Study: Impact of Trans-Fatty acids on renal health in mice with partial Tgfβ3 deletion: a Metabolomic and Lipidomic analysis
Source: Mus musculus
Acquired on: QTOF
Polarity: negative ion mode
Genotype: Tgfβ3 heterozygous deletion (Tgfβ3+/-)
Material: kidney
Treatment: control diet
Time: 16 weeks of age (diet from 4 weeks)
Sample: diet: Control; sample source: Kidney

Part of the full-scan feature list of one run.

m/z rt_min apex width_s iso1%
863.544 5.80 1.3e3 10 -
330.953 5.80 1.1e3 35 -
252.997 5.83 4.8e3 38 -
772.480 5.83 1.8e3 44 -
329.030 5.85 5.2e3 36 -
356.030 5.85 2.6e3 39 -
429.047 5.85 2.6e3 39 -
862.540 5.85 2.5e3 41 57
352.861 5.85 1.9e3 27 -
728.448 5.86 2.8e3 15 44
831.520 5.86 2.4e3 71 -
850.527 5.86 1.6e3 228 -
448.978 5.86 1.2e3 38 -
886.555 5.86 1.2e3 11 -
681.059 5.88 2.3e3 326 -
327.034 5.88 1.2e3 31 -
866.575 5.90 4.7e3 53 -
876.552 5.90 3.0e3 146 -
403.048 5.90 1.4e3 38 -
830.517 5.91 4.6e3 87 -
467.318 5.91 1.8e3 11 -
932.564 5.91 1.6e3 45 -
301.932 5.91 1.2e3 41 -
330.030 5.93 1.5e3 38 -
281.966 5.93 1.2e3 30 -
295.993 5.95 1.4e3 46 -
551.359 5.96 3.1e3 10 43
449.973 5.98 1.2e3 36 -
164.895 5.98 1.2e3 260 -
254.937 6.00 2.7e3 35 -
375.951 6.00 2.7e3 36 -
328.957 6.00 2.6e3 35 -
430.006 6.00 1.8e3 38 -
742.465 6.00 1.1e3 45 -
299.937 6.01 2.4e3 37 -
834.528 6.01 1.7e3 29 -
355.987 6.05 1.6e3 38 -
340.985 6.05 1.4e3 40 -
696.459 6.06 1.3e3 48 52
932.579 6.08 1.3e3 7 -
842.517 6.10 4.6e3 83 52
479.320 6.11 4.7e3 13 36
684.424 6.11 3.4e3 12 40
563.318 6.11 2.1e3 8 34
810.492 6.13 5.4e3 79 49
253.919 6.15 2.7e3 672 -
906.550 6.16 1.3e3 81 -
898.543 6.18 5.4e3 149 50
893.589 6.18 1.2e3 62 -
844.522 6.23 3.1e3 214 -
242.977 6.23 1.4e3 263 -
877.513 6.23 1.2e3 10 -
495.222 6.25 1.9e3 14 -
538.190 6.25 1.8e3 13 -
528.199 6.25 1.5e3 11 -
591.120 6.25 1.5e3 13 -
384.197 6.25 1.4e3 6 -
546.123 6.25 1.3e3 12 -
497.181 6.25 1.3e3 15 -
241.058 6.25 1.3e3 29 -
575.127 6.25 1.3e3 13 -
469.223 6.25 1.2e3 14 -
509.237 6.26 3.4e3 13 35
393.241 6.26 3.3e3 11 -
450.184 6.26 3.1e3 11 30
488.244 6.26 2.5e3 12 32
351.252 6.26 2.5e3 12 30
413.222 6.26 2.4e3 12 -
464.164 6.26 2.4e3 13 -
470.199 6.26 2.3e3 12 -
483.238 6.26 1.9e3 11 -
391.245 6.26 1.9e3 11 -
405.261 6.26 1.8e3 14 -
683.504 6.26 1.6e3 9 50
461.246 6.26 1.4e3 10 -
397.237 6.26 1.4e3 8 -
520.215 6.26 1.4e3 11 -
857.527 6.26 1.3e3 57 -
412.193 6.26 1.2e3 10 -
932.578 6.26 1.2e3 13 -
419.166 6.28 2.7e3 12 -
712.457 6.28 2.6e3 10 52
446.196 6.28 2.2e3 13 -
385.203 6.28 1.8e3 12 -
341.214 6.28 1.2e3 15 -
524.176 6.28 1.2e3 10 -
622.248 6.30 2.6e3 20 51
491.263 6.30 1.3e3 15 -
880.586 6.35 1.3e3 55 -
730.466 6.38 3.1e3 17 50
792.484 6.38 1.5e3 70 71
861.551 6.40 1.2e3 10 -
750.471 6.40 1.2e3 34 -
754.466 6.43 2.2e3 50 46
936.553 6.43 1.2e3 89 -
933.534 6.46 4.2e3 48 -
892.584 6.46 2.4e3 74 -
492.346 6.48 1.2e3 12 -
768.482 6.50 3.5e3 31 -
818.515 6.51 4.1e3 41 54
